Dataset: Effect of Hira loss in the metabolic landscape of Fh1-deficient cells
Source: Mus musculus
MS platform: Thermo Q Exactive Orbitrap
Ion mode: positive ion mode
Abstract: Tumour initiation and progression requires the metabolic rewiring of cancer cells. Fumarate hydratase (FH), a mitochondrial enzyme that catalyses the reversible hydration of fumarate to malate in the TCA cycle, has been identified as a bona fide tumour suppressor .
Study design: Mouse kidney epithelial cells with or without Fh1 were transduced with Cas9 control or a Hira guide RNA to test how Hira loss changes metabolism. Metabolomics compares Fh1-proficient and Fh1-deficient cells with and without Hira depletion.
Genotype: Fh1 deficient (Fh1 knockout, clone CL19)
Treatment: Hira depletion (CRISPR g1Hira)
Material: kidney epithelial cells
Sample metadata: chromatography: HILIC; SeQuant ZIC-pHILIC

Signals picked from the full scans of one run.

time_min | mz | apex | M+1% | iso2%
8.77 | 296.065 | 1.2e6 | - | -
8.77 | 422.183 | 7.3e5 | - | -
8.77 | 702.266 | 6.2e5 | 24 | -
8.77 | 471.193 | 4.1e5 | - | -
8.77 | 258.136 | 4.1e5 | - | -
8.77 | 227.139 | 4.1e5 | - | -
8.78 | 195.088 | 8.8e5 | - | -
8.78 | 157.170 | 7.2e5 | - | -
8.78 | 537.194 | 6.7e5 | - | -
8.78 | 468.171 | 4.5e5 | - | -
8.78 | 262.128 | 4.2e5 | - | -
8.78 | 332.185 | 4.1e5 | - | -
8.78 | 451.186 | 2.9e5 | - | -
8.80 | 149.023 | 6.9e5 | - | -
8.80 | 168.069 | 5.1e5 | - | -
8.80 | 258.152 | 3.6e5 | - | -
8.80 | 477.183 | 3.0e5 | - | -
8.80 | 537.165 | 2.8e5 | - | -
8.82 | 104.107 | 1.8e6 | - | -
8.82 | 447.160 | 1.1e6 | - | -
8.82 | 166.086 | 5.8e5 | - | -
8.82 | 288.143 | 5.8e5 | - | -
8.82 | 111.055 | 5.5e5 | - | -
8.84 | 270.148 | 1.4e6 | - | -
8.84 | 212.112 | 8.9e5 | - | -
8.84 | 235.154 | 3.4e5 | - | -
8.84 | 217.107 | 3.2e5 | - | -
8.86 | 124.999 | 1.5e6 | - | -
8.86 | 207.159 | 7.9e5 | - | -
8.86 | 610.183 | 5.9e5 | - | -
8.86 | 236.149 | 5.3e5 | - | -
8.86 | 230.139 | 4.2e5 | - | -
8.86 | 386.145 | 3.8e5 | - | -
8.86 | 312.158 | 3.4e5 | - | -
8.88 | 402.143 | 9.5e5 | - | -
8.90 | 578.273 | 5.1e5 | - | -
8.90 | 96.064 | 3.5e5 | - | -
8.90 | 336.180 | 3.2e5 | - | -
8.90 | 173.092 | 3.1e5 | - | -
8.92 | 86.060 | 1.3e6 | - | -
8.92 | 260.171 | 7.4e5 | - | -
8.92 | 102.091 | 3.8e5 | - | -
8.94 | 343.153 | 2.3e6 | - | -
8.94 | 349.117 | 1.2e6 | - | -
8.94 | 247.140 | 1.2e6 | - | -
8.94 | 98.983 | 9.2e5 | - | -
8.94 | 276.196 | 5.7e5 | - | -
8.94 | 146.081 | 5.4e5 | - | -
8.94 | 114.055 | 3.3e5 | - | -
8.96 | 86.095 | 6.7e5 | - | -
8.96 | 245.080 | 6.6e5 | - | -
8.96 | 168.052 | 2.5e5 | - | -
9.00 | 376.050 | 1.6e6 | - | -
9.00 | 102.128 | 1.1e6 | - | -
9.00 | 213.123 | 9.6e5 | - | -
9.00 | 169.044 | 2.3e5 | - | -
9.01 | 108.011 | 1.3e6 | - | -
9.01 | 501.065 | 9.4e5 | - | -
9.01 | 146.980 | 9.2e5 | - | -
9.03 | 465.098 | 7.5e5 | - | -
9.03 | 258.062 | 6.9e5 | - | -
9.05 | 127.021 | 1.3e6 | - | -
9.05 | 148.004 | 1.2e6 | - | -
9.05 | 127.019 | 8.2e5 | - | -
9.05 | 325.153 | 8.2e5 | - | -
9.05 | 178.122 | 3.0e5 | - | -
9.07 | 71.072 | 8.6e5 | - | -
9.07 | 72.055 | 5.7e5 | - | -
9.09 | 87.079 | 8.4e5 | - | -
9.09 | 115.050 | 7.6e5 | - | -
9.09 | 418.052 | 3.7e5 | - | -
9.13 | 131.082 | 1.6e6 | - | -
9.13 | 600.266 | 1.3e6 | - | -
9.13 | 472.265 | 3.1e5 | - | -
9.15 | 71.072 | 1.7e6 | - | -
9.15 | 132.086 | 1.1e6 | - | -
9.15 | 132.090 | 4.0e5 | - | -
9.17 | 646.281 | 1.9e6 | - | -
9.19 | 86.096 | 1.9e6 | - | -
9.19 | 185.101 | 6.9e5 | - | -
9.21 | 386.168 | 8.7e5 | - | -
9.21 | 428.215 | 4.3e5 | - | -
9.23 | 772.315 | 1.3e6 | - | -
9.25 | 258.083 | 1.9e6 | - | -
9.25 | 794.295 | 1.2e6 | - | -
9.25 | 440.061 | 1.1e6 | - | -
9.25 | 263.105 | 8.4e5 | - | -
9.25 | 726.299 | 7.8e5 | - | -
9.25 | 305.084 | 7.6e5 | - | -
9.25 | 619.186 | 6.9e5 | - | -
9.26 | 748.281 | 1.4e6 | - | -
9.26 | 451.187 | 8.5e5 | - | -
9.26 | 337.090 | 8.2e5 | - | -
9.28 | 296.065 | 1.0e6 | - | -
9.28 | 102.074 | 9.2e5 | - | -
9.28 | 258.050 | 4.2e5 | - | -
9.30 | 86.096 | 9.3e5 | - | -
9.30 | 140.011 | 5.1e5 | - | -
9.34 | 340.153 | 1.4e6 | - | -
9.34 | 212.079 | 1.2e6 | - | -
9.34 | 702.267 | 8.0e5 | - | -
9.34 | 190.117 | 3.8e5 | - | -
9.36 | 213.094 | 2.2e6 | - | -
9.36 | 88.076 | 1.4e6 | - | -
9.36 | 169.097 | 3.6e5 | - | -
9.36 | 227.139 | 3.6e5 | - | -
9.36 | 102.091 | 3.2e5 | - | -
9.36 | 438.178 | 3.1e5 | - | -
9.38 | 383.217 | 2.2e6 | - | -
9.38 | 116.070 | 8.4e5 | - | -
9.38 | 406.202 | 8.0e5 | - | -
9.38 | 147.168 | 6.5e5 | - | -
9.38 | 132.102 | 4.9e5 | - | -
9.38 | 312.158 | 4.8e5 | - | -
9.38 | 170.092 | 4.8e5 | - | -
9.38 | 146.081 | 4.2e5 | - | -
9.38 | 144.065 | 4.1e5 | - | -
9.38 | 394.188 | 4.0e5 | - | -
9.38 | 212.071 | 3.9e5 | - | -
9.38 | 230.140 | 3.7e5 | - | -
9.38 | 121.069 | 2.2e5 | - | -
9.40 | 212.112 | 7.8e5 | - | -
9.40 | 391.283 | 3.9e5 | - | -
9.40 | 161.092 | 3.6e5 | - | -
9.40 | 684.201 | 3.5e5 | - | -
9.42 | 212.081 | 1.4e6 | - | -
9.42 | 123.055 | 9.6e5 | - | -
9.42 | 215.102 | 5.2e5 | - | -
9.42 | 151.096 | 4.5e5 | - | -
9.42 | 142.086 | 4.1e5 | - | -
9.42 | 422.183 | 4.1e5 | - | -
9.42 | 158.154 | 4.0e5 | - | -
9.42 | 125.107 | 3.4e5 | - | -
9.42 | 375.198 | 3.4e5 | - | -
9.42 | 290.072 | 2.9e5 | - | -
9.42 | 383.204 | 2.7e5 | - | -
9.44 | 92.016 | 1.2e6 | - | -
9.44 | 241.154 | 1.0e6 | - | -
9.44 | 213.123 | 7.3e5 | - | -
9.44 | 156.083 | 5.9e5 | - | -
9.44 | 212.116 | 5.5e5 | - | -
9.44 | 305.251 | 4.3e5 | - | -
9.44 | 117.066 | 3.7e5 | - | -
9.44 | 138.066 | 3.5e5 | - | -
9.44 | 229.118 | 3.2e5 | - | -
9.44 | 385.196 | 2.7e5 | - | -
9.44 | 265.165 | 2.6e5 | - | -
9.44 | 117.091 | 2.3e5 | - | -
9.44 | 213.112 | 2.2e5 | - | -
9.44 | 155.081 | 2.2e5 | - | -
9.44 | 248.169 | 2.0e5 | - | -
9.46 | 217.129 | 1.0e6 | - | -
9.46 | 276.196 | 6.5e5 | - | -
9.46 | 405.172 | 4.8e5 | - | -
9.46 | 610.183 | 4.0e5 | - | -
9.46 | 109.076 | 3.8e5 | - | -
9.46 | 554.184 | 3.8e5 | - | -
9.46 | 461.138 | 3.0e5 | - | -
9.46 | 99.055 | 2.9e5 | - | -
9.46 | 151.123 | 2.5e5 | - | -
9.46 | 144.085 | 2.5e5 | - | -
9.46 | 331.201 | 2.4e5 | - | -
9.48 | 88.076 | 1.8e6 | - | -
9.48 | 157.074 | 9.4e5 | - | -
9.48 | 231.133 | 6.7e5 | - | -
9.48 | 156.082 | 5.5e5 | - | -
9.48 | 157.097 | 4.9e5 | - | -
9.48 | 212.060 | 3.4e5 | - | -
9.48 | 205.143 | 3.3e5 | - | -
9.48 | 156.138 | 3.2e5 | - | -
9.48 | 183.078 | 3.1e5 | - | -
9.48 | 145.097 | 2.3e5 | - | -
9.48 | 224.092 | 2.2e5 | - | -
9.48 | 191.128 | 2.1e5 | - | -
9.48 | 102.068 | 2.1e5 | - | -
9.48 | 401.194 | 2.1e5 | - | -
9.48 | 218.102 | 2.1e5 | - | -
9.50 | 290.134 | 1.2e6 | 18 | -
9.50 | 146.980 | 1.1e6 | - | -
9.50 | 86.060 | 9.7e5 | - | -
9.50 | 235.080 | 7.1e5 | - | -
9.50 | 339.620 | 5.6e5 | - | -
9.50 | 346.031 | 5.0e5 | - | -
9.50 | 212.117 | 4.8e5 | - | -
9.50 | 178.059 | 4.5e5 | - | -
9.50 | 186.221 | 4.0e5 | - | -
9.50 | 332.185 | 3.8e5 | - | -
9.50 | 353.206 | 3.3e5 | - | -
9.50 | 200.173 | 3.1e5 | - | -
9.50 | 212.127 | 3.1e5 | - | -
9.50 | 370.233 | 2.9e5 | - | -
9.50 | 246.134 | 2.9e5 | - | -
9.50 | 212.131 | 2.9e5 | - | -
9.50 | 174.992 | 2.8e5 | - | -
9.50 | 198.113 | 2.8e5 | - | -
9.50 | 501.221 | 2.7e5 | - | -
9.50 | 233.113 | 2.6e5 | - | -
9.50 | 205.037 | 2.5e5 | - | -
9.50 | 212.176 | 2.4e5 | - | -
9.50 | 180.102 | 2.4e5 | - | -
